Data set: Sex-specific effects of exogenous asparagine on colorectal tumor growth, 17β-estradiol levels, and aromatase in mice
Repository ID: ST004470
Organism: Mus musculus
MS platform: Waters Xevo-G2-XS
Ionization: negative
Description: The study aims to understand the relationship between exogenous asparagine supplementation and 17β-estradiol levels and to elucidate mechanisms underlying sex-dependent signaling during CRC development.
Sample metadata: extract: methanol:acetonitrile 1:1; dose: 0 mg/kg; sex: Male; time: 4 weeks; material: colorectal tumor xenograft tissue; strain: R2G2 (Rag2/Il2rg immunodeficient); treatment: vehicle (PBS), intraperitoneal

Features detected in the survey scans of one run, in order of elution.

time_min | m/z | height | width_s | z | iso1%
1.72 | 817.508 | 9.3e2 | 3 | - | -
1.72 | 907.626 | 9.2e2 | 12 | - | -
1.72 | 174.058 | 3.7e3 | 16 | - | -
1.72 | 280.232 | 1.8e3 | 5 | - | -
1.72 | 103.002 | 1.7e3 | 8 | - | -
1.72 | 345.094 | 1.3e3 | 5 | - | -
1.72 | 1043.599 | 1.3e3 | 5 | - | -
1.72 | 898.555 | 1.3e3 | 7 | - | -
1.72 | 826.674 | 9.8e2 | 5 | - | -
1.73 | 351.216 | 3.1e3 | 16 | - | -
1.73 | 282.251 | 2.9e3 | 7 | - | -
1.73 | 890.623 | 2.1e3 | 7 | - | -
1.73 | 694.633 | 1.7e3 | 23 | - | -
1.73 | 1043.608 | 1.2e3 | 12 | - | -
1.74 | 834.563 | 4.2e3 | 21 | - | -
1.74 | 710.468 | 2.0e3 | 9 | - | -
1.74 | 805.583 | 2.0e3 | 10 | - | -
1.74 | 764.555 | 1.3e3 | 4 | - | -
1.74 | 945.636 | 1.2e3 | 5 | - | -
1.74 | 799.543 | 1.1e3 | 12 | - | -
1.74 | 219.046 | 1.0e3 | 4 | - | -
1.74 | 317.098 | 9.8e2 | 5 | - | -
1.74 | 159.064 | 4.9e3 | 6 | - | -
1.74 | 456.153 | 2.9e3 | 5 | - | -
1.74 | 759.517 | 2.4e3 | 22 | - | -
1.74 | 800.554 | 2.4e3 | 18 | - | -
1.74 | 803.567 | 1.9e3 | 7 | - | -
1.74 | 825.583 | 1.6e3 | 7 | - | -
1.74 | 764.566 | 1.2e3 | 2 | - | -
1.74 | 988.602 | 1.0e3 | 6 | - | -
1.74 | 389.269 | 9.6e2 | 8 | - | -
1.74 | 183.039 | 9.4e2 | 2 | - | -
1.75 | 157.085 | 3.3e3 | 16 | - | -
1.75 | 770.512 | 2.5e3 | 12 | - | -
1.75 | 883.527 | 1.8e3 | 14 | - | -
1.75 | 906.620 | 1.5e3 | 14 | - | -
1.75 | 765.510 | 1.4e3 | 6 | - | -
1.75 | 197.010 | 1.2e3 | 5 | - | -
1.75 | 726.496 | 3.4e3 | 12 | 2 | 52
1.75 | 866.595 | 3.3e3 | 4 | - | -
1.75 | 864.597 | 2.6e3 | 6 | - | -
1.75 | 127.039 | 2.1e3 | 7 | - | -
1.75 | 848.574 | 1.6e3 | 3 | - | -
1.75 | 924.617 | 1.4e3 | 8 | 1 | 61
1.76 | 954.592 | 1.5e3 | 2 | 1 | 69
1.76 | 863.601 | 1.5e3 | 3 | - | -
1.76 | 83.049 | 1.4e3 | 5 | - | -
1.76 | 924.628 | 1.4e3 | 4 | 1 | 60
1.76 | 208.017 | 1.3e3 | 12 | - | -
1.76 | 861.573 | 1.2e3 | 11 | - | -
1.76 | 943.619 | 9.2e2 | 5 | - | -
1.76 | 711.626 | 9.2e2 | 15 | - | -
1.76 | 780.581 | 2.0e3 | 9 | - | -
1.76 | 996.611 | 1.8e3 | 7 | - | -
1.76 | 199.095 | 1.5e3 | 12 | - | -
1.76 | 842.527 | 1.2e3 | 5 | 1 | 69
1.77 | 874.555 | 3.2e3 | 4 | - | -
1.77 | 900.611 | 1.3e3 | 8 | - | -
1.77 | 957.608 | 1.1e3 | 7 | - | -
1.77 | 184.000 | 9.7e2 | 8 | - | -
1.77 | 724.484 | 6.0e3 | 11 | - | -
1.77 | 881.611 | 2.0e3 | 8 | - | -
1.77 | 902.588 | 1.3e3 | 5 | - | -
1.77 | 935.584 | 1.0e3 | 2 | - | -
1.77 | 807.593 | 1.0e3 | 2 | - | -
1.77 | 854.708 | 9.4e2 | 7 | - | -
1.77 | 980.612 | 9.3e2 | 4 | - | -
1.78 | 814.500 | 1.8e3 | 5 | - | -
1.78 | 280.235 | 1.5e3 | 3 | - | -
1.78 | 859.524 | 1.3e3 | 4 | - | -
1.78 | 956.616 | 1.8e3 | 5 | - | -
1.78 | 944.635 | 1.8e3 | 9 | - | -
1.78 | 155.106 | 1.0e3 | 12 | - | -
1.79 | 253.215 | 3.1e3 | 12 | - | -
1.79 | 828.584 | 2.2e3 | 2 | 1 | 57
1.79 | 217.002 | 1.8e3 | 3 | - | -
1.79 | 942.616 | 1.7e3 | 10 | - | -
1.79 | 994.594 | 1.6e3 | 12 | 1 | 70
1.79 | 844.548 | 1.4e3 | 4 | - | -
1.79 | 353.199 | 1.4e3 | 13 | - | -
1.79 | 315.071 | 1.3e3 | 14 | - | -
1.79 | 920.597 | 1.2e3 | 5 | - | -
1.79 | 886.689 | 9.9e2 | 4 | - | -
1.79 | 241.217 | 9.6e2 | 8 | - | -
1.79 | 972.607 | 3.8e3 | 10 | 1 | 56
1.79 | 970.596 | 2.8e3 | 11 | - | -
1.79 | 954.600 | 1.6e3 | 2 | - | -
1.79 | 958.623 | 1.0e3 | 4 | - | -
1.79 | 352.219 | 9.4e2 | 14 | - | -
1.79 | 704.556 | 9.0e2 | 13 | - | -
1.80 | 928.581 | 2.0e3 | 3 | 1 | 71
1.80 | 996.601 | 1.8e3 | 6 | 1 | 68
1.80 | 889.574 | 1.1e3 | 2 | - | -
1.80 | 945.620 | 1.1e3 | 3 | - | -
1.80 | 933.562 | 1.1e3 | 8 | - | -
1.80 | 897.593 | 1.5e3 | 3 | - | -
1.80 | 930.605 | 1.3e3 | 2 | - | -
1.80 | 978.594 | 1.0e3 | 3 | - | -
1.81 | 968.582 | 2.6e3 | 7 | 1 | 61
1.81 | 971.600 | 1.7e3 | 13 | - | -
